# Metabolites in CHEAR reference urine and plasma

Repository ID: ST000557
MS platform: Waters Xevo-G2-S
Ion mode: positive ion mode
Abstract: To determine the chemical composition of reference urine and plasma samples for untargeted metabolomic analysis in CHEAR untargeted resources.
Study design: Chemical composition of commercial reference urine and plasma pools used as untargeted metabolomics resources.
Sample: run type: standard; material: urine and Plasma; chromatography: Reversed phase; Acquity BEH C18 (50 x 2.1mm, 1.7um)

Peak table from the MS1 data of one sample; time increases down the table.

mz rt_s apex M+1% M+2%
200.026 302 2.1e2 - -
293.184 303 2.8e2 - -
163.076 303 1.2e2 - -
222.025 304 1.2e2 - -
257.125 305 2.9e2 - -
520.144 305 2.2e2 - -
160.247 305 1.7e2 - -
112.023 306 2.8e2 - -
516.183 306 2.1e2 - -
520.166 306 1.4e2 - -
178.126 307 2.7e2 - -
534.238 308 2.9e2 - -
145.076 308 2.7e2 - -
130.059 308 2.1e2 - -
257.093 308 1.8e2 - -
161.094 309 2.8e2 - -
286.962 309 2.0e2 - -
221.005 309 1.7e2 - -
117.060 309 1.3e2 - -
309.076 311 2.6e2 - -
214.987 312 1.4e2 - -
139.991 313 2.6e2 - -
199.002 313 1.9e2 - -
200.023 315 2.1e2 - -
422.336 315 1.7e2 - -
239.083 316 1.7e2 - -
265.112 318 3.2e2 - -
280.103 319 3.1e2 - -
216.965 319 2.1e2 - -
146.063 319 1.9e2 - -
195.131 319 1.5e2 - -
221.037 320 3.0e2 - -
263.041 320 1.4e2 - -
309.084 322 2.1e2 - -
117.059 322 8.9e1 - -
181.035 323 2.5e2 - -
660.416 323 2.1e2 - -
163.081 323 2.1e2 - -
118.098 323 2.0e2 - -
239.072 324 2.8e2 - -
280.114 325 3.2e2 - -
301.075 325 2.2e2 - -
265.102 325 1.8e2 - -
284.978 326 2.7e2 - -
222.116 326 2.6e2 - -
460.237 326 2.1e2 - -
295.112 326 1.8e2 - -
360.040 326 8.6e1 - -
160.248 328 1.7e2 - -
181.028 329 2.3e2 - -
360.056 329 2.3e2 - -
309.089 329 1.8e2 - -
144.979 330 1.5e2 - -
265.121 331 2.7e2 - -
214.974 332 2.5e2 - -
286.956 333 1.9e2 - -
460.193 334 3.1e2 - -
184.091 334 1.6e2 - -
221.005 334 1.2e2 - -
298.159 335 3.0e2 - -
140.006 335 2.7e2 - -
242.183 335 2.3e2 - -
170.082 335 1.4e2 - -
284.966 336 2.7e2 - -
123.046 336 2.1e2 - -
178.128 336 1.5e2 - -
309.095 337 2.2e2 - -
214.966 338 2.0e2 - -
236.148 338 1.5e2 - -
360.044 338 1.2e2 - -
116.046 338 9.6e1 - -
116.053 339 3.3e2 - -
181.029 339 2.2e2 - -
194.131 340 2.7e2 - -
161.083 340 1.9e2 - -
144.981 340 1.9e2 - -
222.106 340 1.7e2 - -
360.062 340 1.6e2 - -
365.146 341 1.8e2 - -
222.122 341 1.6e2 - -
337.135 342 3.2e2 - -
273.879 347 3.1e2 - -
273.993 348 3.3e2 - -
141.071 348 3.2e2 - -
285.100 348 3.2e2 - -
278.202 348 1.9e2 - -
115.052 350 2.3e2 - -
194.117 354 2.9e2 - -
317.048 354 2.2e2 - -
337.131 355 2.3e2 - -
181.037 355 2.2e2 - -
157.028 355 2.0e2 - -
473.196 356 3.1e2 - -
337.142 357 2.3e2 - -
559.176 357 1.3e2 - -
365.135 358 3.2e2 - -
353.107 358 3.1e2 - -
615.184 358 2.8e2 - -
415.095 358 1.7e2 - -
338.117 358 1.5e2 - -
116.052 359 2.3e2 - -
258.125 359 2.1e2 - -
222.113 359 1.9e2 - -
309.176 360 1.2e2 - -
258.104 361 2.7e2 - -
220.070 361 2.0e2 - -
365.121 361 1.3e2 - -
146.981 361 1.1e2 - -
142.056 362 2.5e2 - -
214.971 362 2.2e2 - -
284.960 362 2.2e2 - -
178.128 362 2.0e2 - -
284.945 362 1.7e2 - -
277.180 362 1.4e2 - -
160.253 362 1.4e2 - -
615.224 362 1.3e2 - -
559.223 362 1.3e2 - -
171.151 363 1.7e2 - -
221.039 363 1.6e2 - -
360.059 365 3.0e2 - -
302.064 365 2.8e2 - -
579.140 365 2.7e2 - -
144.984 365 2.2e2 - -
144.072 365 1.8e2 - -
118.069 366 2.6e2 - -
258.093 367 2.1e2 - -
309.099 368 2.1e2 - -
361.226 368 1.5e2 - -
222.117 368 1.1e2 - -
194.112 369 2.0e2 - -
145.079 369 1.7e2 - -
361.254 369 1.0e2 - -
152.062 369 9.8e1 - -
365.144 370 3.0e2 - -
338.133 370 1.8e2 - -
275.176 370 1.3e2 - -
112.021 371 1.1e2 - -
162.113 371 1.0e2 - -
258.131 372 3.0e2 - -
149.050 372 2.0e2 - -
142.052 372 1.9e2 - -
279.033 372 1.6e2 - -
303.073 375 2.6e2 - -
338.100 375 2.3e2 - -
146.064 375 1.0e2 - -
140.011 375 1.0e2 - -
265.117 376 1.6e2 - -
171.150 377 1.5e2 - -
181.026 377 1.4e2 - -
282.131 377 1.3e2 - -
615.201 377 1.1e2 - -
150.060 378 1.7e2 - -
430.050 378 1.2e2 - -
280.301 379 2.4e2 - -
580.182 379 9.4e1 - -
143.053 380 2.5e2 - -
275.074 380 1.5e2 - -
221.016 381 3.2e2 - -
161.089 381 2.8e2 - -
178.125 381 1.8e2 - -
224.121 381 1.4e2 - -
557.182 382 2.3e2 - -
171.144 382 1.4e2 - -
200.207 384 2.3e2 - -
286.964 384 1.2e2 - -
473.133 385 1.2e2 - -
236.153 385 1.1e2 - -
284.960 386 2.8e2 - -
157.079 386 9.2e1 - -
258.102 387 2.9e2 - -
140.004 387 2.7e2 - -
194.127 387 2.4e2 - -
360.067 387 2.2e2 - -
557.202 387 2.2e2 - -
304.124 387 2.0e2 - -
145.075 387 2.0e2 - -
337.068 387 1.5e2 - -
557.172 389 1.7e2 - -
171.152 389 9.7e1 - -
353.311 391 3.1e2 - -
615.148 395 2.5e2 - -
651.517 395 2.0e2 - -
360.072 395 1.9e2 - -
152.068 395 1.7e2 - -
279.270 395 1.4e2 - -
315.349 396 2.7e2 - -
280.308 396 2.5e2 - -
279.247 396 2.4e2 - -
333.142 396 2.1e2 - -
365.149 397 3.2e2 - -
360.191 397 2.7e2 - -
360.176 397 2.2e2 - -
319.228 397 2.0e2 - -
652.545 397 1.6e2 - -
302.087 397 1.1e2 - -
669.340 398 3.0e2 - -
258.104 398 2.1e2 - -
667.354 399 1.9e2 - -
360.199 399 1.0e2 - -
221.029 401 3.3e2 - -
